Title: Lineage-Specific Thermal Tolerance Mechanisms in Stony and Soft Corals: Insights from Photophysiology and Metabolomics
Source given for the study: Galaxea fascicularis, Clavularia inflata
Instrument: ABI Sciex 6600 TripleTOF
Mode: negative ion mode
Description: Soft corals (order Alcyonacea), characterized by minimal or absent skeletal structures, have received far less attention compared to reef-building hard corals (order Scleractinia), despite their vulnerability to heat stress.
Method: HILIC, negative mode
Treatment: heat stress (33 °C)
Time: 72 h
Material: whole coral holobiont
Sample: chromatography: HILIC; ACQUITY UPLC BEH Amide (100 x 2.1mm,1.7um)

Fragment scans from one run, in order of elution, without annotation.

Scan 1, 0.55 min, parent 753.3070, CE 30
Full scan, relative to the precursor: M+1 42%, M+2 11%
```
m/z 126.0560 intensidad 85;
m/z 251.1027 intensidad 100;
m/z 376.1501 intensidad 67
```

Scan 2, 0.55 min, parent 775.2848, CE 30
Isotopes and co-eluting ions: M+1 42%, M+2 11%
```
m/z 126.0554 intensidad 4;
m/z 251.1009 intensidad 6;
m/z 273.0840 intensidad 19;
m/z 275.1000 intensidad 21;
m/z 376.1499 intensidad 5;
m/z 400.1428 intensidad 10;
m/z 511.1792 intensidad 2;
m/z 525.1926 intensidad 100
```

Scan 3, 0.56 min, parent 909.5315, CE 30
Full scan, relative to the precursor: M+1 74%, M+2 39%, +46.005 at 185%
```
m/z 526.1785 intensidad 2;
m/z 541.2064 intensidad 64;
m/z 613.2318 intensidad 7;
m/z 891.5258 intensidad 14;
m/z 909.5352 intensidad 100
```

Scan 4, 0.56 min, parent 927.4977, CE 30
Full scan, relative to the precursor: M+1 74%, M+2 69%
```
m/z 895.5348 intensidad 1;
m/z 909.5269 intensidad 1;
m/z 927.5012 intensidad 100
```

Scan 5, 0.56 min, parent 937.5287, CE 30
```
m/z 891.5303 intensidad 1;
m/z 927.5002 intensidad 2;
m/z 937.5316 intensidad 100
```

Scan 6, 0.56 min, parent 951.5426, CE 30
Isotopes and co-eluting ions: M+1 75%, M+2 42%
```
m/z 541.2062 intensidad 1;
m/z 891.5231 intensidad 1;
m/z 951.5480 intensidad 100
```

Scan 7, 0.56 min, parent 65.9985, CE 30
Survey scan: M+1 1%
```
m/z 66.0000 intensidad 100
```

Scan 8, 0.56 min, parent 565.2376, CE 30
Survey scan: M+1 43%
```
m/z 126.0568 intensidad 3;
m/z 462.2339 intensidad 3;
m/z 477.2645 intensidad 81;
m/z 492.2181 intensidad 2;
m/z 521.2527 intensidad 20;
m/z 565.2439 intensidad 100
```

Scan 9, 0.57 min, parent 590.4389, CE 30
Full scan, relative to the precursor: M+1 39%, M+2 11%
```
m/z 350.2339 intensidad 1;
m/z 590.4422 intensidad 100
```

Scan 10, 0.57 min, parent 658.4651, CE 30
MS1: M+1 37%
```
m/z 374.2033 intensidad 1;
m/z 590.4373 intensidad 1;
m/z 656.3727 intensidad 1;
m/z 658.4705 intensidad 100
```

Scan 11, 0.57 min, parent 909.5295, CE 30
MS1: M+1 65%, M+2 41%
```
m/z 526.1812 intensidad 2;
m/z 541.2086 intensidad 69;
m/z 613.2302 intensidad 6;
m/z 658.4672 intensidad 2;
m/z 891.5263 intensidad 12;
m/z 909.5387 intensidad 100
```

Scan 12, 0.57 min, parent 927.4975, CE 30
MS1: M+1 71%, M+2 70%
```
m/z 895.5370 intensidad 1;
m/z 909.5345 intensidad 1;
m/z 927.5038 intensidad 100
```

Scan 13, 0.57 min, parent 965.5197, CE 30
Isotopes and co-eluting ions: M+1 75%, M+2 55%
```
m/z 555.1877 intensidad 1;
m/z 905.5081 intensidad 1;
m/z 965.5271 intensidad 100
```

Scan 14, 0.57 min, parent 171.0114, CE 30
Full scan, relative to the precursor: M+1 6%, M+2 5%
```
m/z 79.9586 intensidad 100;
m/z 107.0509 intensidad 46;
m/z 171.0141 intensidad 53
```

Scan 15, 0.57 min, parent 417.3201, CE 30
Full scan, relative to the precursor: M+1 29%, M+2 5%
```
m/z 59.0152 intensidad 100
```

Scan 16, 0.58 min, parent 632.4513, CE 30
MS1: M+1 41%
```
m/z 376.2137 intensidad 1;
m/z 632.4549 intensidad 100
```

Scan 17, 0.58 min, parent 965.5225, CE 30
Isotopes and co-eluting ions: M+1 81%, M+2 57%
```
m/z 555.1819 intensidad 1;
m/z 632.4581 intensidad 1;
m/z 905.4989 intensidad 1;
m/z 965.5264 intensidad 100
```

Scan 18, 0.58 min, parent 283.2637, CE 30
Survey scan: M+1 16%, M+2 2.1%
```
m/z 265.2505 intensidad 1;
m/z 283.2636 intensidad 100
```

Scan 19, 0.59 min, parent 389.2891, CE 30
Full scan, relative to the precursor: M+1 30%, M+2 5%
```
m/z 59.0146 intensidad 100
```

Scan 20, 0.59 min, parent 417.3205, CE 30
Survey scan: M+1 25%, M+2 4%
```
m/z 59.0163 intensidad 100
```

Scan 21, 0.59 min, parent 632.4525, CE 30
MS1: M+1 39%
```
m/z 376.2102 intensidad 1;
m/z 534.4855 intensidad 2;
m/z 632.4536 intensidad 100
```

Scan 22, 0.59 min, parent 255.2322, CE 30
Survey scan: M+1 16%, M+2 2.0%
```
m/z 237.2221 intensidad 2;
m/z 255.2348 intensidad 100
```

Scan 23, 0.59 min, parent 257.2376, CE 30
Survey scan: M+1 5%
```
m/z 59.0150 intensidad 2;
m/z 65.9992 intensidad 1;
m/z 80.9638 intensidad 3;
m/z 96.9643 intensidad 3;
m/z 97.0328 intensidad 1;
m/z 130.0647 intensidad 3;
m/z 135.0822 intensidad 1;
m/z 138.9670 intensidad 1;
m/z 237.2258 intensidad 2;
m/z 255.2297 intensidad 36;
m/z 257.2384 intensidad 100
```

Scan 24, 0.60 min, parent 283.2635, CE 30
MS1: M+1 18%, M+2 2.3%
```
m/z 265.2516 intensidad 1;
m/z 283.2637 intensidad 100
```

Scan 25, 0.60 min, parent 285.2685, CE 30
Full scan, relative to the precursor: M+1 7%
```
m/z 41.9989 intensidad 2;
m/z 96.9589 intensidad 5;
m/z 97.0304 intensidad 1;
m/z 267.0809 intensidad 3;
m/z 267.2543 intensidad 1;
m/z 283.2663 intensidad 31;
m/z 285.2702 intensidad 100
```

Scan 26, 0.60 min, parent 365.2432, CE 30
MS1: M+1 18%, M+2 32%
```
m/z 66.0013 intensidad 11;
m/z 98.0202 intensidad 10;
m/z 109.0656 intensidad 11;
m/z 112.0369 intensidad 10;
m/z 126.0590 intensidad 16;
m/z 128.0616 intensidad 12;
m/z 151.0759 intensidad 11;
m/z 153.1306 intensidad 13;
m/z 273.1710 intensidad 14;
m/z 281.2584 intensidad 12;
m/z 283.1650 intensidad 21;
m/z 285.2650 intensidad 31;
m/z 289.1833 intensidad 27;
m/z 291.1932 intensidad 73;
m/z 327.1589 intensidad 13;
m/z 329.2512 intensidad 16;
m/z 347.2565 intensidad 100;
m/z 347.2680 intensidad 47
```

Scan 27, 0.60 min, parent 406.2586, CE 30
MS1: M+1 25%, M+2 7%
```
m/z 124.0391 intensidad 1;
m/z 156.0658 intensidad 1;
m/z 406.2623 intensidad 100
```

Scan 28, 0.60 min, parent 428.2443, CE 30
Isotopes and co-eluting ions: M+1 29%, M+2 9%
```
m/z 61.9871 intensidad 1;
m/z 316.1210 intensidad 1;
m/z 428.2473 intensidad 100
```

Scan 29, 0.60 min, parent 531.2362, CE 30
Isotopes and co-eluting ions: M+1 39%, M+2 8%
```
m/z 227.1975 intensidad 1;
m/z 251.2045 intensidad 1;
m/z 253.2241 intensidad 1;
m/z 255.2310 intensidad 2;
m/z 281.2412 intensidad 1;
m/z 454.2214 intensidad 1;
m/z 459.2497 intensidad 2;
m/z 460.1880 intensidad 1;
m/z 469.2321 intensidad 3;
m/z 469.2529 intensidad 2;
m/z 472.2203 intensidad 1;
m/z 474.2097 intensidad 1;
m/z 475.2104 intensidad 1;
m/z 487.2545 intensidad 3;
m/z 503.2367 intensidad 5;
m/z 513.2252 intensidad 4;
m/z 529.5595 intensidad 1;
m/z 531.2377 intensidad 100
```

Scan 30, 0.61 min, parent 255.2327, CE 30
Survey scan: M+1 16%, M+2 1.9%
```
m/z 237.2234 intensidad 2;
m/z 255.2345 intensidad 100
```
